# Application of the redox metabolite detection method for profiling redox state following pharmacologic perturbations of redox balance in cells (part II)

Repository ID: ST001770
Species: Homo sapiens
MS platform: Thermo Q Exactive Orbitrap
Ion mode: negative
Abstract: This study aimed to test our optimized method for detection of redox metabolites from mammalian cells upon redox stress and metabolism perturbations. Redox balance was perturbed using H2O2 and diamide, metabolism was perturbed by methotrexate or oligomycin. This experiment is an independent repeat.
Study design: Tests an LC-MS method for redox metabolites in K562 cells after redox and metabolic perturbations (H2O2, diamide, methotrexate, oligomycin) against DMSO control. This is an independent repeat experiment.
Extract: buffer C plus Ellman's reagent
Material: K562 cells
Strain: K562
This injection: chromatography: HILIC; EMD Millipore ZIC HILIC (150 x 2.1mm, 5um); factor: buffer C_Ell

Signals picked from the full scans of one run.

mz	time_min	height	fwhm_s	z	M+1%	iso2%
378.982	11.33	1.9e5	13	-	-	-
154.975	11.33	1.5e5	11	-	-	-
199.001	11.33	1.2e5	13	-	-	-
304.061	11.33	9.3e4	11	-	-	-
95.980	11.33	7.6e4	100	-	-	-
133.087	11.33	6.8e4	46	-	-	-
102.056	11.33	6.5e4	52	-	-	-
278.052	11.33	6.1e4	22	-	-	-
435.067	11.33	5.9e4	8	-	-	-
545.041	11.35	9.0e4	12	-	-	-
489.077	11.36	6.3e5	10	1	16	2
445.016	11.36	4.0e5	12	1	10	-
362.998	11.36	1.5e5	11	-	-	-
429.089	11.36	8.0e4	12	-	-	-
416.954	11.36	7.1e4	17	-	-	-
511.106	11.36	6.1e4	12	-	-	-
449.034	11.36	5.7e4	7	-	-	-
325.066	11.36	5.6e4	13	-	-	-
400.994	11.38	1.6e5	13	-	-	-
372.004	11.38	1.1e5	13	-	-	-
94.981	11.40	1.0e6	55	-	-	-
370.980	11.40	6.8e5	11	1	8	4
241.012	11.40	6.7e5	10	1	8	-
275.089	11.40	2.8e5	10	1	14	-
373.101	11.40	2.7e5	12	1	9	-
361.019	11.40	1.1e5	17	-	-	-
338.989	11.40	1.1e5	14	-	-	-
282.953	11.40	8.7e4	11	-	-	-
116.983	11.40	5.8e4	39	-	-	-
92.022	11.40	5.6e4	44	-	-	-
368.060	11.42	2.1e5	11	1	14	-
282.963	11.42	1.7e5	19	-	-	-
241.060	11.42	1.4e5	25	-	-	-
744.088	11.44	6.2e5	15	1	21	5
402.012	11.44	2.1e5	20	1	8	-
112.988	11.44	1.8e5	22	-	-	-
395.024	11.44	1.3e5	22	1	17	-
372.041	11.44	1.2e5	12	2	32	-
201.136	11.44	9.3e4	20	-	-	-
441.137	11.44	7.4e4	14	-	-	-
170.028	11.44	6.5e4	94	-	-	-
371.539	11.47	6.0e5	13	-	-	-
219.563	11.47	2.6e5	17	-	-	-
295.886	11.47	1.4e5	53	-	-	-
197.977	11.47	1.2e5	13	-	-	-
353.009	11.47	9.0e4	16	-	-	-
402.922	11.47	8.4e4	15	-	-	-
308.058	11.47	6.6e4	28	-	-	-
239.140	11.47	6.3e4	20	-	-	-
440.133	11.51	4.3e5	14	-	-	-
152.989	11.51	2.7e5	37	-	-	-
304.945	11.51	1.2e5	18	-	-	-
122.033	11.51	9.4e4	83	-	-	-
289.068	11.51	7.2e4	13	-	-	-
206.968	11.51	6.5e4	24	-	-	-
532.843	11.51	5.9e4	15	-	-	-
106.996	11.55	4.3e5	59	-	-	-
206.031	11.55	5.7e4	15	-	-	-
295.031	11.55	5.6e4	11	-	-	-
149.009	11.58	3.6e5	13	-	-	-
643.120	11.58	2.9e5	12	1	28	18
166.023	11.58	2.3e5	76	-	-	-
434.865	11.58	1.1e5	23	-	-	-
297.883	11.58	1.0e5	51	-	-	-
321.055	11.58	9.9e4	11	-	-	-
254.914	11.58	8.5e4	39	-	-	-
136.962	11.58	7.1e4	57	-	-	-
451.074	11.58	6.8e4	8	-	-	-
220.147	11.58	5.7e4	14	-	-	-
146.046	11.62	2.5e5	15	-	-	-
336.888	11.62	1.6e5	26	-	-	-
197.996	11.62	1.4e5	28	-	-	-
190.036	11.62	1.1e5	13	-	-	-
338.067	11.64	1.1e5	11	-	-	-
156.943	11.65	6.5e4	20	-	-	-
260.893	11.65	5.8e4	20	-	-	-
465.983	11.69	1.8e5	16	-	-	-
367.053	11.69	1.8e5	28	-	-	-
220.900	11.69	9.6e4	21	-	-	-
158.944	11.69	9.2e4	28	-	-	-
192.920	11.69	6.3e4	24	-	-	-
385.063	11.69	5.9e4	35	-	-	-
224.916	11.69	5.8e4	21	-	-	-
374.998	11.73	6.8e5	12	1	9	-
168.982	11.73	4.0e5	13	-	-	-
197.997	11.73	1.6e5	17	-	-	-
187.025	11.73	6.8e4	13	-	-	-
221.031	11.73	5.5e4	20	-	-	-
359.003	11.76	3.1e5	13	-	-	-
343.008	11.76	2.4e5	11	1	8	-
205.036	11.76	2.2e5	15	-	-	-
148.965	11.76	1.2e5	13	-	-	-
279.036	11.76	8.7e4	10	-	-	-
384.912	11.76	7.1e4	10	-	-	-
122.968	11.76	6.4e4	28	-	-	-
655.112	11.76	6.1e4	11	-	-	-
236.024	11.78	1.8e5	10	-	-	-
244.953	11.78	1.3e5	11	-	-	-
286.934	11.78	9.2e4	10	-	-	-
633.130	11.80	3.1e5	12	1	23	7
112.988	11.80	1.7e5	7	-	-	-
731.108	11.80	1.3e5	13	-	-	-
225.538	11.80	1.1e5	11	-	-	-
709.126	11.80	1.1e5	13	-	-	-
264.952	11.80	1.0e5	12	-	-	-
143.072	11.80	8.7e4	104	-	-	-
156.949	11.80	7.6e4	31	-	-	-
409.100	11.80	5.8e4	17	-	-	-
219.969	11.80	5.8e4	28	-	-	-
753.091	11.80	5.7e4	11	-	-	-
275.089	11.82	1.6e5	12	1	17	-
617.155	11.82	1.3e5	12	1	26	-
232.046	11.82	1.2e5	14	-	-	-
305.069	11.84	9.6e5	13	2	24	-
334.958	11.84	9.4e5	10	1	7	-
377.014	11.84	6.4e5	12	1	11	4
452.083	11.84	3.2e5	11	1	13	-
562.949	11.84	1.8e5	13	1	28	13
306.067	11.84	7.4e4	13	2	34	-
293.534	11.84	6.7e4	14	-	-	-
197.999	11.84	6.2e4	9	-	-	-
347.003	11.84	5.9e4	8	-	-	-
550.060	11.84	5.7e4	9	-	-	-
352.969	11.86	2.2e5	15	-	-	-
588.077	11.87	4.6e5	13	1	23	5
179.020	11.87	2.9e5	15	-	-	-
265.020	11.87	1.1e5	14	-	-	-
100.988	11.87	7.4e4	20	-	-	-
300.951	11.87	7.2e4	12	2	34	-
558.039	11.89	7.2e4	8	2	53	-
602.920	11.91	4.1e5	9	1	6	-
526.911	11.91	1.5e5	12	1	28	21
186.965	11.91	1.0e5	11	-	-	-
273.002	11.91	9.5e4	10	-	-	-
496.989	11.91	8.1e4	14	-	-	-
313.004	11.91	8.0e4	13	-	-	-
512.923	11.91	7.3e4	8	-	-	-
208.947	11.91	6.4e4	11	-	-	-
169.099	11.91	6.3e4	102	-	-	-
524.931	11.91	6.2e4	12	-	-	-
542.890	11.91	6.1e4	14	-	-	-
564.914	11.91	5.8e4	11	-	-	-
521.911	11.91	5.8e4	10	-	-	-
594.927	11.93	8.9e4	10	1	19	-
550.922	11.93	7.8e4	8	-	-	-
603.908	11.93	7.2e4	9	-	-	-
610.906	11.93	6.6e4	12	-	-	-
158.925	11.95	9.3e4	17	-	-	-
176.927	11.95	9.3e4	15	-	-	-
542.930	11.95	7.8e4	8	-	-	-
89.991	11.95	7.2e4	13	-	-	-
493.947	11.97	3.8e5	9	2	32	-
520.908	11.97	3.4e5	13	-	-	-
323.029	11.97	3.3e5	15	1	17	-
501.935	11.97	1.2e5	9	-	-	-
553.924	11.97	8.1e4	11	2	49	-
561.913	11.97	7.6e4	10	-	-	-
472.978	11.97	7.2e4	19	-	-	-
535.884	11.97	7.1e4	13	1	27	-
282.953	11.98	6.8e5	8	1	4	7
261.073	11.98	6.2e5	12	1	9	-
264.943	11.98	6.1e5	11	-	-	-
372.986	11.98	6.0e5	11	1	8	-
247.057	11.98	3.9e5	10	-	-	-
252.960	11.98	2.2e5	9	-	-	-
392.904	11.98	2.0e5	17	1	17	15
111.020	11.98	2.0e5	24	-	-	-
229.047	11.98	1.3e5	11	-	-	-
359.990	11.98	1.0e5	13	-	-	-
522.942	11.98	8.8e4	13	-	-	-
370.970	11.98	8.5e4	7	-	-	-
735.934	11.98	7.0e4	9	-	-	-
624.894	12.00	1.4e5	13	1	26	12
272.992	12.02	5.8e5	8	1	4	7
442.018	12.02	3.5e5	18	1	13	-
306.998	12.02	3.1e5	8	1	7	-
194.937	12.02	2.8e5	28	-	-	-
304.982	12.02	2.7e5	8	-	-	-
268.997	12.02	2.2e5	13	1	9	-
204.999	12.02	1.4e5	13	-	-	-
988.913	12.02	1.3e5	15	-	-	-
200.994	12.02	8.2e4	11	-	-	-
267.438	12.02	6.6e4	5	-	-	-
345.025	12.02	6.1e4	7	-	-	-
602.912	12.04	5.0e5	15	-	-	-
618.878	12.05	1.8e5	11	-	-	-
722.865	12.05	1.5e5	13	-	-	-
966.937	12.05	1.3e5	17	1	25	-
603.900	12.05	8.9e4	7	-	-	-
415.957	12.05	8.0e4	16	-	-	-
500.963	12.05	6.1e4	14	-	-	-
338.005	12.05	6.0e4	18	-	-	-
238.892	12.05	5.7e4	9	-	-	-
492.933	12.09	1.9e5	22	-	-	-
700.879	12.09	1.6e5	11	-	-	-
174.938	12.09	1.5e5	20	-	-	-
604.896	12.09	8.4e4	12	1	26	-
539.985	12.09	8.3e4	11	-	-	-
338.855	12.09	7.1e4	12	-	-	-
300.945	12.09	7.0e4	7	-	-	-
290.968	12.11	4.0e5	14	-	-	-
111.009	12.13	7.4e5	9	-	-	-
138.971	12.13	6.7e5	15	-	-	-
118.942	12.13	5.8e5	17	-	-	-
176.917	12.13	4.4e5	13	-	-	-
195.927	12.13	4.3e5	13	-	-	-
602.900	12.13	2.8e5	8	-	-	-
97.959	12.13	2.7e5	11	-	-	-
218.905	12.13	2.7e5	13	-	-	-
330.842	12.13	2.5e5	10	-	-	-
96.957	12.13	2.2e5	9	-	-	-
388.936	12.13	2.0e5	9	-	-	-
314.877	12.13	1.6e5	10	-	-	-
96.957	12.13	1.5e5	9	-	-	-
96.964	12.13	1.4e5	13	-	-	-
580.930	12.13	1.4e5	11	-	-	-
152.918	12.13	1.3e5	17	-	-	-
156.939	12.13	1.1e5	13	-	-	-
232.884	12.13	9.8e4	9	-	-	-
820.825	12.13	8.6e4	9	-	-	-
716.849	12.13	7.8e4	9	-	-	-
434.826	12.13	5.9e4	8	-	-	-
414.831	12.13	5.8e4	8	-	-	-
336.859	12.15	4.9e5	12	-	-	-
456.809	12.15	1.0e5	11	-	-	-
450.791	12.15	5.7e4	10	-	-	-
85.030	12.16	3.8e5	17	-	-	-
169.087	12.16	6.8e4	11	-	-	-
314.865	12.18	8.3e4	9	-	-	-
676.860	12.18	5.8e4	10	-	-	-
436.957	12.20	5.2e5	13	1	11	7
152.989	12.20	3.9e5	31	-	-	-
556.908	12.20	2.0e5	10	-	-	-
186.005	12.20	1.1e5	15	-	-	-
579.946	12.22	1.7e5	10	-	-	-
91.022	12.24	8.7e5	72	-	-	-
288.987	12.24	6.8e5	10	1	6	5
458.938	12.24	2.9e5	12	-	-	-
699.898	12.24	8.1e4	7	-	-	-
578.889	12.24	7.6e4	8	-	-	-
310.969	12.26	1.6e5	10	-	-	-
191.028	12.27	2.7e5	9	-	-	-
154.015	12.27	2.3e5	15	-	-	-
168.991	12.27	2.1e5	26	-	-	-
259.022	12.27	1.7e5	17	-	-	-
112.012	12.27	1.7e5	24	-	-	-
231.000	12.27	1.1e5	17	-	-	-
216.015	12.27	8.9e4	13	-	-	-
624.894	12.27	5.9e4	8	-	-	-
142.015	12.27	5.9e4	15	-	-	-
146.025	12.27	5.7e4	22	-	-	-
463.005	12.29	7.7e4	11	-	-	-
365.037	12.29	6.1e4	10	-	-	-
409.044	12.29	6.0e4	9	-	-	-
216.981	12.31	9.9e5	15	1	9	5
94.981	12.31	9.5e5	9	-	-	-
251.470	12.31	6.2e5	19	2	20	-
503.946	12.31	4.3e5	17	1	37	-
286.920	12.31	2.6e5	102	-	-	-
212.989	12.31	2.5e5	15	-	-	-
216.919	12.31	1.7e5	22	-	-	-
406.993	12.31	1.3e5	9	1	20	-
213.002	12.31	1.1e5	24	-	-	-
294.994	12.31	9.2e4	15	-	-	-
601.927	12.31	9.0e4	15	-	-	-
537.935	12.31	8.7e4	17	-	-	-
252.469	12.31	7.6e4	18	-	-	-
205.036	12.31	6.6e4	17	-	-	-
137.025	12.31	6.0e4	22	-	-	-
678.989	12.31	5.8e4	16	1	12	-
821.978	12.31	5.6e4	9	-	-	-
462.068	12.33	1.4e5	13	-	-	-
360.971	12.34	3.4e5	33	-	-	-
402.012	12.34	3.4e5	17	-	-	-
207.015	12.34	1.3e5	13	-	-	-
163.025	12.34	9.5e4	20	-	-	-
78.959	12.38	3.9e5	11	-	-	-
604.071	12.38	3.8e5	13	1	17	6
230.530	12.38	9.9e4	10	-	-	-
601.937	12.38	6.7e4	15	-	-	-
106.996	12.42	1.0e6	33	-	-	-
369.000	12.42	3.1e5	21	1	8	-
300.459	12.42	6.2e4	5	-	-	-
239.140	12.45	6.1e4	28	-	-	-
91.022	12.49	7.7e5	15	-	-	-
131.083	12.49	3.1e5	13	-	-	-
304.079	12.49	2.2e5	12	1	4	-
503.961	12.49	9.9e4	15	-	-	-
144.111	12.49	8.0e4	100	-	-	-
152.927	12.49	7.1e4	17	-	-	-
197.911	12.49	6.6e4	15	-	-	-
187.098	12.49	6.4e4	30	-	-	-
94.993	12.53	2.3e5	78	-	-	-
251.042	12.53	8.1e4	9	-	-	-
156.943	12.53	6.8e4	13	-	-	-
174.947	12.53	6.5e4	15	-	-	-
78.959	12.56	3.6e5	17	-	-	-
191.030	12.56	2.0e5	9	-	-	-
459.906	12.56	1.9e5	39	-	-	-
176.936	12.56	1.4e5	24	-	-	-
339.928	12.56	1.3e5	13	-	-	-
288.918	12.56	1.2e5	45	-	-	-
458.949	12.56	1.1e5	24	-	-	-
143.108	12.60	6.8e5	328	-	-	-
244.998	12.60	2.0e5	10	-	-	-
310.979	12.60	1.3e5	23	-	-	-
317.937	12.60	7.4e4	15	-	-	-
333.020	12.60	6.8e4	8	-	-	-
220.973	12.60	6.1e4	7	-	-	-
333.911	12.60	5.8e4	7	-	-	-
422.088	12.63	4.6e5	11	1	13	-
216.929	12.63	1.8e5	22	-	-	-
194.947	12.63	1.6e5	20	-	-	-
492.873	12.63	1.1e5	9	-	-	-
480.931	12.63	9.4e4	7	-	-	-
506.929	12.63	8.2e4	7	-	-	-
293.937	12.63	7.8e4	7	-	-	-
444.070	12.63	7.1e4	7	-	-	-
532.904	12.63	6.6e4	20	-	-	-
314.906	12.67	1.4e5	7	-	-	-
135.986	12.71	6.9e5	20	-	-	-
197.970	12.71	6.7e5	15	-	-	-
200.994	12.71	4.0e5	22	-	-	-
538.922	12.71	2.7e5	14	1	5	-
419.967	12.71	2.0e5	15	-	-	-
633.925	12.71	1.6e5	7	-	-	-
339.200	12.71	1.3e5	7	-	-	-
411.996	12.71	1.3e5	11	1	7	-
91.022	12.74	9.6e5	85	-	-	-
213.982	12.74	9.5e5	17	-	-	-
125.002	12.74	6.2e5	17	-	-	-
125.995	12.74	4.6e5	20	-	-	-
73.030	12.74	4.0e5	109	-	-	-
168.984	12.74	3.4e5	17	-	-	-
138.986	12.74	3.4e5	15	-	-	-
259.961	12.74	2.4e5	20	-	-	-
264.161	12.74	2.1e5	7	-	-	-
434.928	12.74	1.9e5	7	1	5	-
420.958	12.74	1.8e5	11	-	-	-
415.923	12.74	1.4e5	12	-	-	-
108.000	12.78	8.7e5	20	-	-	-
136.994	12.78	7.9e5	20	-	-	-
317.946	12.78	7.2e5	17	-	-	-
98.490	12.78	6.6e5	15	-	-	-
108.992	12.78	6.1e5	20	-	-	-
460.901	12.78	5.5e5	44	1	26	-
129.092	12.78	2.9e5	128	-	-	-
253.944	12.78	2.2e5	12	1	2	-
437.906	12.78	2.0e5	9	-	-	-
233.155	12.78	1.9e5	7	-	-	-
440.945	12.78	1.8e5	20	-	-	-
281.969	12.78	1.5e5	7	-	-	-
639.942	12.80	2.5e5	14	1	14	-
169.992	12.82	6.9e5	30	-	-	-
154.985	12.82	4.4e5	20	-	-	-
167.989	12.82	3.7e5	17	-	-	-
109.007	12.82	3.4e5	20	-	-	-
80.965	12.82	2.9e5	196	-	-	-
226.018	12.82	2.4e5	15	-	-	-
156.996	12.82	2.2e5	17	-	-	-
257.966	12.82	1.8e5	14	-	-	-
306.986	12.82	1.4e5	6	-	-	-
325.933	12.82	1.1e5	6	-	-	-
658.884	12.82	9.5e4	6	-	-	-
462.926	12.82	9.2e4	6	-	-	-
297.912	12.85	2.1e5	10	1	3	-
193.024	12.85	1.6e5	33	-	-	-
340.994	12.85	1.3e5	7	-	-	-
277.145	12.85	1.1e5	7	-	-	-
492.870	12.85	1.1e5	7	-	-	-
261.150	12.85	9.7e4	7	-	-	-
399.011	12.89	9.3e4	7	-	-	-
275.964	12.89	6.2e4	15	-	-	-
456.910	12.89	6.1e4	7	-	-	-
490.875	12.89	6.0e4	7	-	-	-
197.972	12.92	3.9e5	7	-	-	-
337.042	12.92	2.2e5	11	1	5	-
288.918	12.92	1.2e5	25	-	-	-
250.145	12.92	8.7e4	12	-	-	-
76.970	12.92	8.7e4	11	-	-	-
323.029	12.92	6.8e4	17	-	-	-
645.018	12.92	6.1e4	7	-	-	-
235.943	12.92	6.0e4	7	-	-	-
332.961	12.92	5.7e4	9	-	-	-
482.980	12.94	6.9e4	9	-	-	-
93.035	12.96	1.5e5	35	-	-	-
98.025	12.96	8.7e4	78	-	-	-
290.968	12.96	8.3e4	8	-	-	-
144.111	12.96	7.7e4	341	-	-	-
259.022	12.96	7.5e4	7	-	-	-
362.052	12.96	7.2e4	13	-	-	-
158.127	12.96	6.8e4	313	-	-	-
657.910	12.96	6.4e4	14	-	-	-
228.205	12.96	5.8e4	7	-	-	-
271.473	13.00	2.8e5	20	2	32	-
402.996	13.00	1.6e5	15	1	13	-
157.087	13.00	1.3e5	35	-	-	-
125.025	13.00	1.2e5	24	-	-	-
545.951	13.00	1.2e5	23	-	-	-
168.082	13.00	1.2e5	350	-	-	-
